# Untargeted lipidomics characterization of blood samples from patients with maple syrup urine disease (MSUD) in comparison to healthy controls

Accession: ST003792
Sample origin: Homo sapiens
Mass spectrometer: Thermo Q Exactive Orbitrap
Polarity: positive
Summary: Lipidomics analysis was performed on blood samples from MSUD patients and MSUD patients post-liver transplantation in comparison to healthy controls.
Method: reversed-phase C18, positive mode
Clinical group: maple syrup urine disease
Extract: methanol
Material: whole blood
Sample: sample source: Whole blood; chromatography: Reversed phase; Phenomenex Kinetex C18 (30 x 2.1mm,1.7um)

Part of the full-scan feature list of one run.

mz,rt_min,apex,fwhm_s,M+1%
214.1437,4.44,1.1e5,94,-
443.3050,4.44,5.5e4,48,-
514.3763,4.44,3.6e4,42,-
492.3664,4.44,3.0e4,66,-
580.4167,4.44,2.4e4,37,-
208.1332,4.44,2.0e4,16,-
274.1647,4.44,1.8e4,12,-
156.1495,4.46,3.4e4,75,-
226.1801,4.46,2.9e4,68,-
441.3719,4.46,2.6e4,51,-
815.6307,4.46,2.1e4,20,-
602.4279,4.46,2.0e4,27,-
852.8002,4.46,2.0e4,13,-
216.1596,4.46,1.9e4,14,-
196.0639,4.48,3.5e4,67,-
715.5910,4.48,1.8e4,9,-
200.1282,4.50,2.8e4,67,-
228.0197,4.50,2.2e4,8,-
161.1537,4.50,2.1e4,34,-
193.1224,4.50,1.9e4,17,-
247.0506,4.52,6.8e4,74,-
399.2504,4.52,2.1e4,35,-
364.2563,4.52,2.0e4,24,-
370.3681,4.52,2.0e4,10,-
276.1443,4.52,1.9e4,20,-
858.6514,4.55,3.3e4,64,-
343.1540,4.55,2.2e4,30,-
478.3725,4.55,2.1e4,18,-
211.1805,4.55,2.0e4,42,-
556.4412,4.55,1.9e4,16,-
429.2401,4.57,7.7e4,66,-
500.3886,4.57,2.4e4,43,-
681.4832,4.57,2.0e4,8,-
202.1074,4.57,2.0e4,13,-
267.1596,4.57,1.8e4,20,-
232.1735,4.57,1.8e4,9,-
536.3898,4.59,3.5e4,64,-
558.4022,4.59,2.5e4,35,-
849.2913,4.59,1.7e4,22,-
558.4734,4.61,2.0e4,14,-
